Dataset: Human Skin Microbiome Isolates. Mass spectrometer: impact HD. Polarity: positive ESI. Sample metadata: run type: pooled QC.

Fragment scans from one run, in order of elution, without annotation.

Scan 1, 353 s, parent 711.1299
strong (>30%): 711.128
weak (<5%): 128.929 519.264

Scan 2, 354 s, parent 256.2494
strong (>30%): 256.249
medium (5-30%): 74.027 88.045 102.062 130.098
weak (<5%): 69.036 98.946 116.081 172.147

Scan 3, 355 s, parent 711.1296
strong (>30%): 711.129
weak (<5%): 485.105 709.168

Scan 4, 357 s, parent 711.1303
strong (>30%): 711.129
weak (<5%): 121.002

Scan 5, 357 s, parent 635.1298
strong (>30%): 635.129
medium (5-30%): 353.257 633.159 633.453
weak (<5%): 140.041 301.049 304.252 305.246 354.258 356.046

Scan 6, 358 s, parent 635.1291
strong (>30%): 635.130
medium (5-30%): 353.258
weak (<5%): 224.047 283.248 304.250 305.232 354.260 357.060 485.116 617.122 633.169 633.343 633.450

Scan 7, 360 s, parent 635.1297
strong (>30%): 635.129
medium (5-30%): 633.453
weak (<5%): 128.925 172.949 223.047 304.247 353.261 356.063 357.054 486.100 617.123 618.119 619.124 633.152

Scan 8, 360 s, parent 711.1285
strong (>30%): 711.130
weak (<5%): 188.946 285.025 359.020 417.033 693.154 694.127 708.470

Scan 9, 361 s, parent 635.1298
strong (>30%): 635.129
medium (5-30%): 633.455
weak (<5%): 214.947 301.048 355.058 356.056 519.255 617.101 618.120 619.124 633.151 633.340

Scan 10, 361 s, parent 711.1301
strong (>30%): 711.129
weak (<5%): 149.019 200.932 357.058 519.266

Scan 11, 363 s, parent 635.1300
strong (>30%): 635.130
medium (5-30%): 633.151 633.456
weak (<5%): 200.932 214.950 301.051 485.101

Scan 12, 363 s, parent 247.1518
strong (>30%): 124.061
medium (5-30%): 103.028 107.032 120.054 125.061 148.063 154.052 165.091
weak (<5%): 98.031

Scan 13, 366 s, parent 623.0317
strong (>30%): 477.985 540.004 558.015 623.031
medium (5-30%): 289.929 331.944 351.950 393.963 413.970 415.965 455.981 457.980 475.989 541.004

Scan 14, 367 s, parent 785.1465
strong (>30%): 785.151
medium (5-30%): 228.968
weak (<5%): 781.438 783.005

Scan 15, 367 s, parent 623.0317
strong (>30%): 477.985 540.004 558.015 623.032
medium (5-30%): 289.931 331.943 351.951 373.957 393.964 413.970 415.966 455.983 475.989 541.006

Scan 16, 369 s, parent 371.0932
strong (>30%): 266.985 268.965 284.997 299.049
medium (5-30%): 73.014 149.021 167.034 267.987 269.965 281.039 283.018 285.997 286.994 300.050

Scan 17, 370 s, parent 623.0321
strong (>30%): 477.985 540.003 558.015 559.130 623.032
medium (5-30%): 331.944 351.952 393.964 413.970 415.964 455.983 475.989 541.007 560.130

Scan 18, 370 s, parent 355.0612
strong (>30%): 266.986 268.966 284.998
medium (5-30%): 73.014 267.988 269.963 270.962 285.996 286.995 303.005 355.061
weak (<5%): 91.027

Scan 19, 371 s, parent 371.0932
strong (>30%): 266.985 268.966 284.997 299.050
medium (5-30%): 73.014 149.022 167.034 267.986 281.038 283.018 285.998 286.995 300.051 303.009

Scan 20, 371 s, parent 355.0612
strong (>30%): 266.984 268.965 284.996
medium (5-30%): 73.014 91.028 250.953 267.985 285.997 286.995 303.009 355.059
weak (<5%): 269.969 270.959 278.962

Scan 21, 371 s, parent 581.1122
strong (>30%): 149.022 281.039 299.049 541.119 542.122 543.116
medium (5-30%): 136.977 147.042 167.034 300.051 301.049 344.967 415.034 467.094

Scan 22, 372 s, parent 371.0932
strong (>30%): 266.985 268.965 284.997 299.050
medium (5-30%): 73.014 149.022 167.034 267.985 281.038 283.018 285.998 286.995 300.051 303.008

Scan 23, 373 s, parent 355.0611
strong (>30%): 266.986 268.965 284.997
medium (5-30%): 73.014 91.027 250.953 267.984 269.965 270.959 285.999 286.996 303.008 355.061
weak (<5%): 304.010

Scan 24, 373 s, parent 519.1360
strong (>30%): 149.021 299.050
medium (5-30%): 147.042 167.034 225.027 239.080 281.038 282.037 283.019 300.050 301.048 326.956 344.968 359.018

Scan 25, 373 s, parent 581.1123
strong (>30%): 149.022 167.035 281.038 299.049 541.119 542.119
medium (5-30%): 136.976 211.001 300.051 301.047 344.967 415.029 467.098 543.118

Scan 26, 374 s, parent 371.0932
strong (>30%): 73.014 266.985 268.965 284.997 299.050
medium (5-30%): 149.021 167.034 267.985 281.039 283.018 285.997 286.994 300.051 303.009

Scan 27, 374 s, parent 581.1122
strong (>30%): 149.022 299.049 301.199 467.096 541.115
medium (5-30%): 136.975 167.034 225.026 281.040 300.050 344.966 359.024 542.117 543.120

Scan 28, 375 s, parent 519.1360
strong (>30%): 149.022 281.039 299.050 344.967
medium (5-30%): 167.034 225.027 239.078 282.040 283.015 300.051 301.049 326.958 415.027 516.392

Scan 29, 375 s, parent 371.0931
strong (>30%): 73.014 266.985 268.966 284.997 299.049
medium (5-30%): 91.028 167.034 267.985 269.964 281.038 283.018 285.998 286.994 303.007

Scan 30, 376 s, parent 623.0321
strong (>30%): 477.985 540.003 558.015 623.032
medium (5-30%): 289.931 331.944 351.952 393.965 413.970 415.967 455.983 475.989 541.006 559.129
